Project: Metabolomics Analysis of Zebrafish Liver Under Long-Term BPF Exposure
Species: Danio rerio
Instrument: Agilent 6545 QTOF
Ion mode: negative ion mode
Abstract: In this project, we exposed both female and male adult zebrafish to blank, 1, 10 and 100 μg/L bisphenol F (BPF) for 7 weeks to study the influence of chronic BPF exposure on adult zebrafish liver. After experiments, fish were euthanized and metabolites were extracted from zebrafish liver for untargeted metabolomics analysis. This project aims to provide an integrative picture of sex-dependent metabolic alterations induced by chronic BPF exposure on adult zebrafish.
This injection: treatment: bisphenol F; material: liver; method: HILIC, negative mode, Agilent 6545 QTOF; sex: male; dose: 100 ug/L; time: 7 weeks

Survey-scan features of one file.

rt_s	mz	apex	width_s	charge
64	892.6	3.3e4	7	1
64	894.6	1.9e4	7	1
64	157.1	1.4e4	6	1
64	890.6	1.0e4	7	1
64	852.6	8.7e3	7	1
64	171.1	5.1e3	7	1
64	938.6	3.8e3	7	1
64	880.6	2.5e3	8	1
64	912.5	2.5e3	7	1
64	878.6	2.2e3	7	1
64	940.6	2.2e3	7	1
64	876.6	2.0e3	8	1
64	914.5	1.9e3	7	1
64	960.6	1.5e3	8	1
64	920.6	1.4e3	7	1
64	816.5	1.2e3	10	1
64	888.5	1.2e3	9	1
64	918.6	7.4e2	8	1
64	828.6	6.4e2	8	-
64	934.6	5.8e2	8	-
64	834.6	5.5e2	5	-
64	932.6	5.3e2	8	1
64	364.2	4.9e2	6	-
65	820.6	3.5e4	7	1
65	840.5	2.5e4	7	1
65	850.6	1.4e4	8	1
65	818.6	1.3e4	7	1
65	844.6	4.4e3	7	1
65	864.5	3.7e3	7	1
65	846.6	3.4e3	7	1
65	804.6	2.5e3	7	1
65	824.5	2.0e3	8	1
65	848.6	1.7e3	7	1
65	826.6	1.2e3	7	1
65	802.6	1.1e3	8	1
65	874.6	8.1e2	7	1
65	836.6	6.0e2	6	-
65	830.6	4.6e2	7	-
66	143.1	2.7e3	4	-
67	531.3	7.8e4	9	1
67	165.0	1.7e3	6	-
67	183.0	8.1e2	13	-
67	529.3	7.0e2	15	-
68	114.9	1.6e3	20	-
69	113.0	1.9e4	5	-
69	69.0	3.1e3	5	-
69	222.1	4.1e2	6	-
70	185.0	1.6e3	7	-
70	220.1	1.3e3	8	-
70	115.1	6.0e2	10	-
71	178.0	6.3e2	5	-
71	182.0	4.3e2	6	-
72	763.6	5.1e3	8	1
72	129.1	1.2e3	8	-
72	129.1	1.2e3	7	-
73	619.3	6.6e2	6	-
74	582.3	7.6e3	4	-
74	650.4	1.7e3	5	1
74	599.3	1.4e3	6	1
74	237.1	1.1e3	10	-
74	597.3	7.0e2	4	-
74	352.3	6.4e2	9	-
75	480.3	1.9e4	5	-
75	628.3	1.5e4	4	1
75	524.3	6.8e3	5	1
75	568.3	2.9e3	4	1
75	610.4	2.6e3	5	1
75	612.3	1.1e3	4	-
75	506.3	1.0e3	4	-
75	500.3	8.3e2	4	-
75	608.4	7.8e2	4	-
75	547.3	7.0e2	5	-
76	584.4	4.3e4	5	1
76	582.3	3.3e4	3	1
76	540.3	1.5e4	5	1
76	580.3	8.6e3	4	1
76	570.3	3.3e3	4	-
76	478.3	2.6e3	5	-
76	115.1	2.5e3	4	-
76	566.3	2.3e3	4	-
76	602.3	2.1e3	4	-
76	134.0	1.8e3	4	-
76	242.1	1.4e3	7	-
76	435.2	1.2e3	4	-
76	498.3	1.2e3	5	-
76	476.3	1.0e3	4	-
76	213.1	9.5e2	4	-
76	581.2	9.3e2	5	-
76	296.1	5.9e2	5	-
77	556.3	2.7e5	4	1
77	91.0	1.8e4	44	-
77	452.3	8.1e3	5	-
77	103.0	5.8e3	4	-
77	409.2	5.5e3	5	-
77	101.0	1.2e3	5	-
77	75.0	9.2e2	43	-
77	87.0	7.3e2	40	-
77	123.9	7.3e2	21	-
78	330.1	4.5e3	4	-
78	125.9	5.5e2	18	-
79	89.0	6.1e2	6	-
79	173.1	4.2e2	7	-
80	169.1	1.5e3	11	-
80	171.0	8.0e2	13	-
80	215.1	4.7e2	13	-
81	84.0	1.6e3	19	-
81	214.0	6.0e2	7	-
81	343.1	4.6e2	8	-
83	705.3	4.6e2	7	-
83	184.1	4.2e2	11	-
84	154.9	5.1e2	11	-
85	173.0	2.8e3	13	-
85	208.9	5.8e2	15	-
85	560.9	5.7e2	16	-
86	218.1	4.8e2	7	-
88	194.9	1.5e3	29	-
93	75.0	4.4e2	7	-
94	242.1	6.4e2	7	-
94	92.0	4.3e2	10	-
95	134.0	8.6e2	13	-
98	337.9	3.3e3	193	-
98	157.1	5.7e2	34	-
99	339.9	1.2e3	179	-
99	143.1	5.0e2	34	-
100	136.0	6.7e2	14	-
101	101.0	1.1e3	7	-
101	894.6	5.4e2	11	-
101	818.5	4.7e2	10	-
102	325.2	1.3e3	24	-
102	840.5	5.3e2	12	-
103	866.5	3.2e3	11	-
103	250.0	1.5e3	23	-
103	213.1	6.1e2	10	-
104	820.6	1.2e3	12	1
104	258.9	7.4e2	11	-
104	790.5	6.1e2	12	1
104	256.1	5.2e2	22	-
104	762.5	4.7e2	12	-
104	150.0	4.1e2	42	-
105	166.1	8.5e3	12	1
105	311.2	1.8e3	15	1
105	199.0	6.6e2	13	-
105	339.2	6.1e2	30	-
105	239.1	4.2e2	22	-
105	834.5	4.0e2	10	-
105	69.0	3.9e2	10	-
106	293.2	7.8e2	19	-
106	297.2	7.6e2	19	-
106	228.0	5.8e2	8	-
106	885.5	4.5e2	10	-
107	114.9	4.8e3	13	-
107	116.9	3.5e3	14	1
107	183.0	1.5e3	16	-
107	325.2	1.2e3	6	1
107	97.0	8.7e2	12	-
107	763.6	7.0e2	8	1
108	249.0	1.2e5	19	-
108	113.0	2.2e3	14	-
108	237.1	2.2e3	7	1
108	333.1	6.9e2	4	-
108	101.0	5.1e2	74	-
108	238.1	4.9e2	15	-
109	584.4	7.8e3	5	1
109	628.3	2.0e3	4	-
110	556.3	1.4e5	4	1
110	480.3	1.8e4	4	-
110	452.3	1.0e4	3	-
110	540.3	1.0e4	4	1
110	581.2	6.6e3	3	1
110	599.3	5.8e3	3	-
110	524.3	5.4e3	4	1
110	409.2	3.2e3	4	-
110	129.0	3.0e3	4	-
110	580.3	2.7e3	4	-
110	547.3	2.3e3	4	-
110	236.1	1.1e3	3	-
110	99.0	1.0e3	4	-
110	144.0	9.8e2	3	-
111	121.0	1.0e4	3	-
111	117.1	6.3e3	4	-
111	316.3	4.4e3	3	-
111	121.0	4.3e3	4	-
111	144.0	3.2e3	3	-
111	496.3	1.0e3	4	-
112	91.0	1.3e4	112	1
112	134.0	2.6e3	4	-
112	75.0	6.6e2	123	-
112	81.0	4.0e2	5	-
113	134.0	9.0e2	5	-
114	89.0	7.1e2	7	-
115	234.1	4.2e3	8	1
115	87.0	8.0e2	7	-
115	180.0	4.1e2	6	-
116	83.0	6.4e2	10	-
116	157.1	5.9e2	33	-
116	408.0	5.2e2	6	-
117	145.0	2.7e4	8	1
117	127.0	3.3e3	8	-
117	556.4	1.9e3	8	-
118	87.0	1.0e3	4	-
119	229.0	3.9e2	4	-
121	330.1	5.9e3	13	1
122	111.0	1.1e3	10	-
122	87.0	8.8e2	11	-
124	498.3	7.8e3	10	1
125	83.0	1.1e3	17	-
125	672.3	8.5e2	10	1
126	194.9	1.5e3	34	-
127	103.0	2.6e3	7	-
127	210.0	8.8e2	11	-
127	137.0	6.5e2	11	-
127	85.0	5.0e2	17	-
127	93.0	4.3e2	108	-
127	258.9	4.1e2	74	-
129	185.0	8.2e2	11	-
129	115.1	7.3e2	29	-
130	96.0	6.4e2	131	-
130	143.1	6.0e2	31	-
130	256.2	3.9e2	13	-
132	100.0	3.9e2	6	-
134	111.0	1.5e3	8	-
134	87.0	7.7e2	10	-
134	208.9	5.5e2	30	-
135	336.9	4.5e2	73	-
137	173.0	1.8e3	20	-
139	189.0	4.5e2	6	-
139	272.9	4.2e2	94	-
141	328.1	6.2e2	16	-
141	195.0	4.9e2	5	-
142	115.1	5.6e2	31	-
142	189.0	3.9e2	10	-
144	405.1	1.7e3	15	-
144	143.1	4.1e2	8	-
147	220.1	2.0e3	16	-
148	236.0	8.9e2	12	-
150	143.1	4.7e2	8	-
153	157.1	5.4e2	29	-
155	104.0	2.4e3	28	-
156	143.1	4.7e2	8	-
156	87.0	4.3e2	24	-
159	221.0	2.5e3	15	-
160	117.0	2.0e3	14	-
160	144.0	5.3e2	16	-
161	149.0	5.2e2	11	-
161	395.0	4.5e2	17	-
163	340.0	3.9e2	12	-
164	166.0	5.8e3	13	1
164	263.0	2.0e3	15	-
164	143.1	5.5e2	5	-
166	196.0	6.3e2	7	-
168	77.0	7.7e2	121	-
169	266.1	8.2e2	12	-
170	134.0	4.8e3	12	1
170	312.1	4.3e2	11	-
172	101.1	4.8e2	122	-
174	103.0	4.1e2	12	-
176	196.0	3.9e3	17	-
176	210.0	1.3e3	17	-
176	157.1	6.1e2	45	-
177	91.0	1.1e3	11	-
179	392.1	9.4e2	25	-
179	143.1	6.6e2	21	-
180	89.0	9.8e3	7	-
181	87.0	5.3e2	22	-
181	400.1	4.8e2	22	-
182	322.1	5.2e2	22	-
184	218.1	1.5e4	23	1
184	586.2	5.8e2	25	-
185	437.2	1.3e3	19	-
185	549.1	7.0e2	24	-
186	389.1	3.9e2	10	-
187	171.0	5.6e2	131	-
188	375.1	1.1e4	21	1
188	594.2	1.0e3	16	1
189	90.0	4.4e2	16	-
189	279.0	4.1e2	10	-
190	111.0	3.5e3	12	-
190	619.2	9.3e2	10	1
190	143.1	5.0e2	17	-
191	243.1	7.5e2	11	-
191	462.2	7.3e2	11	-
193	115.1	5.8e2	72	-
194	145.0	2.7e3	25	-
194	421.1	4.8e2	9	-
196	251.1	4.9e2	11	-
198	177.0	2.6e3	24	-
201	73.0	1.3e3	31	-
201	127.0	1.1e3	27	-
202	143.1	5.0e2	43	-
202	371.1	3.9e2	7	-
206	87.0	4.4e2	24	-
209	166.1	2.8e3	139	-
209	153.0	1.4e3	32	-
209	160.1	4.5e2	29	-
209	80.0	4.4e2	40	-
213	326.0	1.2e3	28	-
215	152.0	3.7e4	32	-
217	157.1	5.5e2	54	-
218	154.0	1.4e3	30	-
220	89.0	7.1e2	8	-
229	344.0	1.6e3	26	-
230	129.0	2.2e3	23	-
230	173.0	1.5e3	19	-
230	85.0	4.5e2	8	-
231	365.0	5.3e2	10	-
231	369.1	4.8e2	20	-
231	190.0	4.5e2	19	-
232	99.0	1.5e3	18	-
232	347.0	4.4e2	11	-
233	227.0	1.8e3	20	-
233	111.0	6.9e2	21	-
233	229.0	6.6e2	19	-
234	164.1	1.1e3	16	-
234	85.0	3.9e2	6	-
236	254.0	8.4e2	18	-
236	317.0	5.2e2	9	-
238	85.0	4.3e2	4	-
241	353.2	4.1e2	8	-
242	178.1	6.0e3	9	-
242	116.1	2.3e3	9	-
242	162.1	1.2e3	9	-
242	283.3	6.6e2	27	-
245	384.2	4.6e2	6	-
247	267.1	5.7e3	10	1
247	135.0	4.1e3	10	1
248	130.1	4.1e3	10	1
249	470.2	5.7e2	7	-
250	158.1	2.9e3	10	-
250	160.1	2.8e3	11	-
250	202.1	2.0e3	10	-
250	144.1	2.0e3	11	-
251	204.1	1.2e3	11	-
251	188.1	9.0e2	10	-
251	248.1	7.1e2	10	-
251	670.3	5.4e2	7	-
252	169.1	1.5e3	21	-
252	264.1	1.5e3	11	-
256	320.1	3.9e3	12	1
258	256.1	4.9e2	18	-
260	317.0	7.9e2	19	-
260	346.1	5.8e2	9	-
263	179.0	1.8e3	11	-
264	299.0	1.3e3	15	-
264	179.5	4.6e2	9	-
265	343.1	2.3e3	8	1
265	91.0	2.3e3	24	-
267	302.0	7.1e2	8	-
268	125.0	2.5e4	18	1
268	128.0	1.1e4	7	1
268	196.1	1.4e3	7	-
268	80.0	6.1e2	18	-
269	146.0	3.2e3	7	-
269	306.1	1.3e3	6	-
269	138.0	1.3e3	6	-
269	315.0	8.7e2	5	-
270	189.0	1.5e4	7	1
270	144.0	1.2e3	6	-
270	187.0	5.9e2	10	-
271	179.1	5.8e3	7	1
271	218.0	5.8e2	5	-
272	195.0	5.5e2	5	-
274	148.0	1.2e3	7	-
275	300.0	3.9e2	9	-
276	80.9	7.9e3	8	-
276	78.9	7.1e3	7	-
276	270.9	3.0e3	9	-
276	252.9	2.7e3	8	-
276	140.9	9.0e2	7	-
276	142.9	8.5e2	8	-
276	137.0	5.1e2	8	-
277	254.9	2.8e3	8	1
277	272.9	2.5e3	9	-
277	332.9	5.1e2	7	-
277	330.9	4.5e2	7	-
278	91.0	4.2e3	92	1
278	203.1	1.4e3	10	-
281	171.0	7.8e2	12	-
282	173.0	2.3e3	6	-
282	171.1	1.2e3	3	-
282	202.1	9.1e2	10	-
282	154.9	4.9e2	4	-
282	209.0	4.5e2	16	-
282	237.1	4.1e2	19	-
283	116.9	8.7e2	18	-
284	171.1	2.3e3	6	-
284	105.0	6.9e2	6	-
286	123.9	7.0e2	18	-
286	125.9	6.0e2	15	-
287	346.9	6.4e2	13	-
287	348.9	5.2e2	13	-
287	146.1	4.4e2	9	-
288	173.1	1.0e3	7	-
288	113.0	6.7e2	27	-
288	133.0	5.9e2	6	-
288	288.9	4.0e2	10	-
289	208.9	5.5e3	12	1
289	210.9	2.6e3	12	1
289	132.0	1.3e3	7	-
289	134.9	1.1e3	9	-
289	286.9	7.4e2	12	-
